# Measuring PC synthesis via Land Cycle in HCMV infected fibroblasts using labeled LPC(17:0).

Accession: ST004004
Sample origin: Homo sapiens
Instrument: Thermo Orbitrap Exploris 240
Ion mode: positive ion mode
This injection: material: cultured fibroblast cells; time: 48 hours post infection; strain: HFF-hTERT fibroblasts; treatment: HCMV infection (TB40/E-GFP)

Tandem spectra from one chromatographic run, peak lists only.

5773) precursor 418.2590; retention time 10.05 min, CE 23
186.203 100.0
134.158 98.7
195.847 95.9
75.105 93.0

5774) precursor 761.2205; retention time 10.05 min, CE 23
184.073 100.0
185.077 5.5
300.063 4.1
299.064 2.5
506.105 2.4
355.070 2.4
301.061 2.3
432.087 1.9
356.070 1.7
416.038 1.5

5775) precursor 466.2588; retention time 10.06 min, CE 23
332.202 100.0
78.908 94.1
150.979 88.0
289.870 77.8
86.049 77.5

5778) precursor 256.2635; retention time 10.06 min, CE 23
256.263 100.0

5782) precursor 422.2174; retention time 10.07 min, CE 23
151.859 100.0
367.876 93.1
388.193 79.8
153.182 78.3
349.061 75.3

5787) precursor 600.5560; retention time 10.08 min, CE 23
149.962 100.0
64.909 97.0
228.939 96.6
415.253 96.1
266.168 92.3

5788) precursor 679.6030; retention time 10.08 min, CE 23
679.602 100.0
423.362 1.5
233.189 1.3
80.926 0.9
269.894 0.9
73.875 0.9
90.984 0.8
401.386 0.8
330.859 0.7

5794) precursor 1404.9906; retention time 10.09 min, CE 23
561.486 100.0
575.502 86.8
353.051 19.0
1184.397 18.4
250.976 17.9
146.114 16.2
601.027 16.0
212.857 14.8

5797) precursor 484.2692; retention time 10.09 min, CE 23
484.274 100.0
467.358 14.2
399.175 11.7
279.735 8.2
408.935 8.0
94.089 7.7
134.084 7.6
56.016 7.5
254.114 7.2
73.977 7.0

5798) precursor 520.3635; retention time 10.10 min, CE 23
461.499 100.0
416.038 98.1
64.899 96.2
201.968 89.3
246.841 89.2
218.073 87.7
124.010 87.0

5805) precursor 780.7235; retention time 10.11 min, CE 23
184.073 100.0
102.128 32.7
596.565 16.1
432.950 11.6
212.075 10.8
98.883 10.4
181.919 10.2
216.988 10.0
269.851 10.0
415.507 9.9

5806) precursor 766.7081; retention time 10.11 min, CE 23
102.128 100.0
184.073 50.7
103.131 6.7
363.884 6.6
582.550 6.5
86.105 6.4
434.423 5.9
157.942 5.7
713.291 5.7
99.973 5.5
